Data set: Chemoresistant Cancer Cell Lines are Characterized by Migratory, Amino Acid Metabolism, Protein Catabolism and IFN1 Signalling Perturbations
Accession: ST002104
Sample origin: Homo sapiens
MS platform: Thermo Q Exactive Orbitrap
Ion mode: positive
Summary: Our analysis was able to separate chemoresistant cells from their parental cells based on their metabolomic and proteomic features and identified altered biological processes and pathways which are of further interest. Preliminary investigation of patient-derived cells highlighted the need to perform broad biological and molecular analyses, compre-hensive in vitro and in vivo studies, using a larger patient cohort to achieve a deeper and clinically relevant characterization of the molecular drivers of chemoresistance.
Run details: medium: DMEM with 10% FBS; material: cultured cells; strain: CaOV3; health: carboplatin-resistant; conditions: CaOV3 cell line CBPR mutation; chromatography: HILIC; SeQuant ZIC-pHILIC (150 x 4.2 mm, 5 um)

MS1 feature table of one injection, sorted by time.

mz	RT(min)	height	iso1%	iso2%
98.3106	14.22	1.1e6	-	-
959.7572	14.22	1.1e6	-	-
1179.2335	14.22	1.1e6	-	-
579.8652	14.22	1.1e6	-	-
466.8434	14.22	1.0e6	-	-
1064.2524	14.22	9.8e5	85	-
789.8210	14.23	4.9e6	-	-
812.3032	14.23	1.5e6	-	-
634.8521	14.23	1.4e6	-	-
970.7784	14.23	1.1e6	-	-
696.8153	14.23	9.7e5	-	-
132.0662	14.25	3.2e6	-	-
1125.7509	14.25	1.9e6	-	-
927.2865	14.25	1.6e6	-	-
88.9790	14.25	1.4e6	-	-
413.8609	14.25	1.3e6	-	-
1222.7205	14.25	1.3e6	-	-
381.8789	14.25	1.2e6	-	-
990.7583	14.27	4.0e6	-	-
128.9614	14.27	3.1e6	-	-
636.7915	14.27	2.7e6	-	-
1189.7243	14.27	2.4e6	-	-
1031.7792	14.27	2.2e6	-	-
1262.7170	14.27	2.0e6	-	-
969.2771	14.27	1.7e6	128	-
601.8472	14.27	1.6e6	-	-
802.8151	14.27	1.5e6	-	-
1209.7321	14.27	1.5e6	-	-
612.8715	14.27	1.4e6	-	-
790.3217	14.27	1.4e6	-	-
823.7960	14.27	1.4e6	-	-
170.9503	14.27	1.2e6	-	-
86.5363	14.27	1.1e6	-	-
1022.2592	14.27	1.1e6	-	-
235.0254	14.27	9.1e5	-	-
1199.7436	14.27	8.7e5	-	-
1158.7239	14.28	4.6e6	-	-
128.9636	14.28	3.1e6	-	-
804.7556	14.28	1.7e6	-	-
1138.7403	14.28	1.6e6	-	-
1001.7520	14.28	1.1e6	-	-
1000.2773	14.28	1.0e6	-	-
633.8501	14.30	2.5e6	-	-
403.8857	14.30	1.5e6	-	-
98.3105	14.30	9.3e5	-	-
323.9575	14.31	1.4e6	-	-
259.0252	14.31	1.4e6	-	-
347.9580	14.31	1.2e6	-	-
780.8337	14.31	1.1e6	-	-
932.8331	14.33	1.7e6	-	-
817.8487	14.33	1.5e6	-	-
236.9219	14.33	1.5e6	-	-
550.8707	14.33	1.4e6	-	-
1058.8056	14.33	1.4e6	-	-
741.9338	14.33	1.3e6	-	-
1005.8258	14.33	9.3e5	-	-
985.8156	14.33	9.1e5	-	-
325.9559	14.34	1.6e6	-	-
948.7857	14.34	1.2e6	-	-
128.9926	14.34	1.2e6	-	-
943.8254	14.34	1.1e6	-	-
1142.7891	14.34	1.0e6	-	-
753.8781	14.36	1.9e6	-	-
837.8593	14.36	1.8e6	-	-
848.8512	14.36	1.7e6	56	-
344.0054	14.36	1.7e6	-	-
806.8605	14.36	1.7e6	-	-
921.8433	14.36	1.5e6	-	-
764.8684	14.36	1.5e6	-	-
958.8906	14.36	1.2e6	-	-
750.9091	14.36	9.6e5	-	-
132.0604	14.37	3.5e6	-	-
980.8748	14.37	3.0e6	-	-
132.0962	14.37	2.3e6	-	-
128.9394	14.37	2.3e6	-	-
128.9726	14.37	1.9e6	-	-
812.9098	14.37	1.7e6	-	-
321.9975	14.37	1.7e6	-	-
890.8426	14.37	1.7e6	-	-
1126.8551	14.37	1.7e6	-	-
511.9700	14.37	1.4e6	-	-
722.8778	14.37	1.4e6	-	-
974.8235	14.37	1.3e6	-	-
874.9093	14.37	1.2e6	-	-
387.9690	14.37	1.1e6	-	-
489.9881	14.37	9.7e5	-	-
733.8676	14.37	9.4e5	-	-
216.0331	14.39	5.6e6	-	-
896.8923	14.39	2.1e6	-	-
1064.8554	14.39	1.8e6	-	-
595.9517	14.39	1.8e6	-	-
573.9703	14.39	1.8e6	-	-
795.8690	14.39	1.6e6	-	-
1148.8403	14.39	1.4e6	-	-
763.9151	14.39	1.0e6	-	-
657.9520	14.39	9.9e5	-	-
282.0049	14.40	3.7e6	-	-
560.9642	14.40	3.3e6	-	-
427.9877	14.40	2.0e6	-	-
644.9463	14.40	1.8e6	-	-
235.9219	14.40	1.8e6	-	-
1042.8736	14.40	1.5e6	-	-
711.8874	14.40	1.4e6	-	-
679.9325	14.40	1.3e6	-	-
963.8321	14.40	1.2e6	-	-
793.8485	14.40	9.6e5	-	-
1090.7313	14.40	8.9e5	-	-
285.1281	14.42	2.9e6	-	-
790.9287	14.42	2.2e6	-	-
776.7876	14.42	1.3e6	-	-
1006.7486	14.42	1.3e6	-	-
796.7694	14.42	1.2e6	-	-
650.7875	14.42	1.1e6	-	-
1196.6975	14.42	1.0e6	-	-
222.0228	14.42	9.4e5	-	-
860.7701	14.42	9.0e5	-	-
871.7810	14.42	8.9e5	-	-
263.1463	14.43	4.2e6	-	-
942.7509	14.43	2.1e6	-	-
728.9275	14.43	1.7e6	-	-
1026.7340	14.43	1.4e6	-	-
498.9637	14.43	1.3e6	-	-
114.0664	14.43	1.2e6	-	-
240.0332	14.43	8.8e5	-	-
690.8053	14.45	4.7e6	11	30
774.7879	14.45	3.0e6	-	-
920.7700	14.45	2.6e6	-	-
1004.7521	14.45	2.4e6	-	-
1088.7339	14.45	2.3e6	-	-
1110.7153	14.45	2.2e6	-	-
504.8044	14.45	2.2e6	-	-
1194.6985	14.45	1.7e6	-	-
482.8227	14.45	1.6e6	-	-
608.8218	14.45	1.6e6	-	-
954.8488	14.45	1.2e6	-	-
740.8731	14.45	1.1e6	-	-
566.8055	14.45	1.0e6	-	-
712.7872	14.45	1.0e6	-	-
233.9994	14.45	9.6e5	-	-
132.0663	14.46	5.4e6	-	-
460.8411	14.46	4.2e6	-	-
752.8059	14.46	2.9e6	-	-
836.7871	14.46	2.8e6	-	-
680.9238	14.46	1.5e6	-	-
462.8385	14.46	1.4e6	-	-
838.7850	14.46	1.3e6	-	-
1016.8486	14.46	1.2e6	-	-
584.8418	14.48	5.5e6	-	-
668.8245	14.48	5.5e6	-	-
309.0169	14.48	4.9e6	-	-
132.0685	14.48	3.2e6	-	-
200.0408	14.48	2.5e6	-	-
706.9468	14.48	2.2e6	-	-
858.7706	14.48	2.1e6	-	-
524.8392	14.48	2.0e6	-	-
132.1178	14.48	1.7e6	-	-
786.8862	14.48	1.4e6	-	-
546.8230	14.48	1.3e6	-	-
870.8672	14.48	1.3e6	-	-
922.7690	14.48	1.1e6	-	-
848.8830	14.48	1.1e6	-	-
128.9935	14.48	1.0e6	-	-
132.0963	14.48	1.0e6	-	-
438.8593	14.49	5.4e6	-	-
225.0346	14.49	4.9e6	-	-
606.8242	14.49	4.2e6	-	-
596.9410	14.49	3.5e6	12	36
544.8273	14.49	2.7e6	-	-
334.8660	14.49	2.6e6	-	-
628.8055	14.49	2.1e6	-	-
586.8397	14.49	2.1e6	-	-
670.8225	14.49	2.0e6	-	-
378.8557	14.49	1.9e6	-	-
212.0531	14.49	1.7e6	-	-
754.8028	14.49	1.5e6	-	-
764.9055	14.49	1.4e6	-	-
499.9595	14.49	1.3e6	-	-
1064.7072	14.49	1.1e6	-	-
358.2450	14.49	1.1e6	-	-
618.9218	14.49	1.1e6	-	-
440.8298	14.49	1.0e6	-	-
1100.8285	14.49	9.5e5	-	-
438.8328	14.51	2.7e6	-	-
440.8571	14.51	1.8e6	-	-
151.0480	14.51	1.8e6	-	-
810.7662	14.51	1.8e6	-	-
534.9404	14.51	1.6e6	-	-
666.7792	14.51	1.4e6	-	-
812.7622	14.51	1.3e6	-	-
173.0298	14.51	9.8e5	-	-
521.9408	14.51	9.0e5	-	-
400.8374	14.52	2.5e6	-	-
583.9413	14.52	2.4e6	-	-
375.9579	14.52	2.4e6	-	-
978.7294	14.52	1.9e6	-	-
437.9587	14.52	1.9e6	-	-
894.7455	14.52	1.5e6	-	-
832.7457	14.52	1.0e6	-	-
1168.6730	14.52	9.6e5	-	-
751.9053	14.52	9.4e5	-	-
725.8813	14.52	9.1e5	-	-
90.0551	14.54	5.6e6	-	-
502.8575	14.54	3.1e6	-	-
356.8736	14.54	2.8e6	-	-
557.9174	14.54	2.0e6	-	-
952.7019	14.54	1.2e6	-	-
980.7244	14.54	1.1e6	-	-
605.9231	14.54	1.1e6	-	-
481.9223	14.54	9.6e5	-	-
689.9031	14.54	8.9e5	-	-
159.9959	14.55	4.6e6	-	-
416.8771	14.55	3.7e6	-	-
353.9759	14.55	3.4e6	-	-
309.9861	14.55	2.8e6	-	-
331.9941	14.55	2.5e6	-	-
667.9240	14.55	1.1e6	-	-
641.8989	14.55	1.1e6	-	-
243.9699	14.55	1.1e6	-	-
186.0114	14.57	3.2e6	-	-
664.7821	14.57	2.2e6	-	-
726.7836	14.57	1.7e6	-	-
1062.7121	14.57	1.4e6	-	-
579.8986	14.57	1.2e6	-	-
329.9493	14.57	1.1e6	-	-
896.7418	14.57	9.3e5	-	-
367.9448	14.57	8.8e5	-	-
110.0714	14.58	2.0e6	-	-
305.0695	14.58	1.1e6	-	-
291.9757	14.58	9.4e5	-	-
327.9523	14.60	3.5e6	-	-
204.0222	14.60	3.1e6	-	-
415.9765	14.60	1.7e6	-	-
389.9527	14.60	1.4e6	-	-
679.5107	14.60	1.1e6	-	-
221.9881	14.61	3.5e6	-	-
102.0552	14.61	3.3e6	-	-
261.9806	14.61	2.0e6	-	-
709.9642	14.61	1.2e6	-	-
433.9168	14.61	1.1e6	-	-
473.9361	14.61	1.1e6	-	-
223.9853	14.61	1.1e6	-	-
411.9348	14.63	1.4e6	-	-
385.9107	14.63	1.3e6	-	-
644.7977	14.64	2.1e6	-	-
480.0019	14.64	2.1e6	-	-
128.9706	14.64	1.9e6	-	-
625.9840	14.64	1.4e6	-	-
515.0770	14.64	1.0e6	-	-
563.9828	14.64	8.8e5	-	-
239.9832	14.66	2.2e6	-	-
407.9478	14.66	1.5e6	-	-
515.9783	14.66	1.2e6	-	-
191.9776	14.67	2.2e6	-	-
337.9339	14.67	1.9e6	-	-
142.0476	14.67	1.7e6	-	-
458.0195	14.67	1.6e6	-	-
334.0015	14.67	1.4e6	-	-
683.9413	14.67	1.3e6	-	-
451.9121	14.67	9.7e5	-	-
455.9744	14.67	9.6e5	-	-
669.8442	14.67	9.4e5	-	-
279.9468	14.67	8.9e5	-	-
345.9472	14.69	2.8e6	-	-
297.9416	14.69	2.4e6	-	-
453.9788	14.69	2.2e6	-	-
212.0952	14.69	2.2e6	-	-
279.9755	14.69	2.0e6	-	-
230.0958	14.69	1.7e6	-	-
381.9242	14.69	1.6e6	-	-
542.0021	14.69	1.5e6	-	-
553.9300	14.69	1.4e6	-	-
403.9063	14.69	1.3e6	-	-
443.8987	14.69	1.2e6	-	-
527.9094	14.69	1.1e6	-	-
537.9597	14.69	1.0e6	-	-
1036.6844	14.69	1.0e6	-	-
461.8653	14.69	9.0e5	-	-
602.7824	14.69	8.7e5	-	-
134.0189	14.71	4.9e6	-	-
268.0296	14.71	2.1e6	-	-
334.8912	14.71	2.0e6	-	-
231.9700	14.71	1.8e6	-	-
433.9926	14.71	1.7e6	-	-
128.9404	14.71	1.5e6	-	-
599.9606	14.71	1.4e6	-	-
323.9656	14.71	1.3e6	-	-
443.9252	14.71	1.2e6	-	-
347.0954	14.71	1.2e6	-	-
431.9957	14.72	5.0e6	-	-
582.7968	14.72	1.5e6	-	-
418.8744	14.72	1.3e6	-	-
573.9357	14.72	1.0e6	-	-
124.9999	14.72	9.3e5	-	-
168.9633	14.72	9.2e5	-	-
642.8002	14.74	2.9e6	-	-
489.9543	14.74	1.9e6	-	-
784.7426	14.74	1.5e6	-	-
355.9002	14.74	1.4e6	-	-
491.9527	14.74	1.2e6	-	-
1038.6824	14.74	1.2e6	-	-
325.9882	14.74	1.1e6	-	-
518.8000	14.74	1.0e6	-	-
128.9153	14.74	9.5e5	-	-
357.8974	14.74	9.0e5	-	-
392.8246	14.75	2.5e6	-	-
748.7631	14.75	1.3e6	-	-
184.0868	14.75	1.1e6	-	-
868.7208	14.75	1.0e6	-	-
206.0755	14.75	9.3e5	-	-
289.9287	14.75	8.7e5	-	-
332.8947	14.77	5.3e6	-	-
252.0777	14.77	4.5e6	-	-
264.0138	14.77	2.7e6	-	-
638.7576	14.77	1.6e6	-	-
728.7800	14.77	1.1e6	-	-
266.0109	14.77	1.1e6	-	-
390.8275	14.78	3.7e6	-	-
580.7994	14.78	2.2e6	-	-
498.8163	14.78	2.0e6	-	-
146.9818	14.78	1.7e6	-	-
1012.6596	14.78	1.5e6	-	-
250.9094	14.78	1.2e6	-	-
389.1212	14.78	1.2e6	-	-
870.7177	14.78	1.1e6	-	-
412.8351	14.80	3.9e6	-	-
272.8913	14.80	3.9e6	-	-
285.9957	14.80	1.7e6	-	-
700.7593	14.80	1.5e6	-	-
436.8146	14.80	1.4e6	-	-
1010.6599	14.80	1.3e6	-	-
724.7377	14.80	1.0e6	-	-
882.8176	14.80	9.1e5	-	-
496.8181	14.81	3.3e6	-	-
456.7989	14.81	2.5e6	-	-
560.8152	14.81	2.3e6	-	-
640.7552	14.81	1.8e6	-	-
786.7388	14.81	1.6e6	-	-
450.7827	14.81	1.2e6	-	-
536.7894	14.81	1.1e6	-	-
354.8295	14.81	9.3e5	-	-
930.6760	14.81	9.2e5	-	-
808.7214	14.81	8.8e5	-	-
434.8173	14.83	2.1e6	-	-
986.6386	14.83	1.7e6	-	-
960.6142	14.83	1.5e6	-	-
926.6791	14.83	1.2e6	-	-
954.7005	14.83	1.1e6	-	-
762.7111	14.83	9.2e5	-	-
494.7735	14.83	8.9e5	-	-
558.8178	14.84	3.4e6	-	-
414.8324	14.84	2.6e6	-	-
844.6964	14.84	1.8e6	-	-
458.7961	14.84	1.5e6	-	-
698.7139	14.84	1.4e6	-	-
984.6357	14.84	9.6e5	-	-
794.6459	14.84	9.3e5	-	-
408.7933	14.86	4.2e6	-	-
128.9441	14.86	2.0e6	-	-
128.9360	14.86	1.5e6	-	-
962.6112	14.86	1.4e6	-	-
654.8987	14.86	1.1e6	-	-
842.6984	14.86	1.1e6	-	-
1014.6571	14.86	1.1e6	-	-
128.9729	14.86	1.0e6	-	-
988.6330	14.86	9.9e5	-	-
492.7759	14.86	9.6e5	-	-
476.8331	14.87	3.5e6	-	-
792.6480	14.87	1.1e6	-	-
510.9139	14.87	9.9e5	-	-
546.8903	14.89	1.7e6	-	-
928.6784	14.89	1.7e6	-	-
351.7520	14.89	1.5e6	-	-
936.5863	14.89	1.3e6	-	-
448.7860	14.89	1.2e6	-	-
224.1282	14.89	9.9e5	-	-
105.0425	14.90	5.2e6	-	-
395.2151	14.90	3.0e6	-	-
280.0922	14.90	1.1e6	-	-
244.0792	14.92	5.2e6	-	-
604.8496	14.92	1.1e6	-	-
228.1788	14.92	9.4e5	-	-
203.9389	14.92	9.3e5	-	-
570.9164	14.93	2.4e6	-	-
352.1245	14.93	2.1e6	-	-
520.8659	14.93	1.4e6	-	-
404.9495	14.93	1.3e6	-	-
630.8726	14.93	1.2e6	-	-
628.8753	14.93	1.0e6	-	-
376.9267	14.95	3.2e6	-	-
402.9511	14.95	1.6e6	-	-
656.8949	14.95	9.2e5	-	-
914.7532	14.95	9.1e5	-	-
602.8532	14.95	9.1e5	-	-
714.8537	14.95	9.0e5	-	-
222.9721	14.97	3.0e6	-	-
308.2179	14.97	2.4e6	-	-
261.0112	14.97	1.9e6	-	-
544.8932	14.97	1.8e6	-	-
282.9932	14.97	1.8e6	-	-
105.9877	14.97	1.7e6	-	-
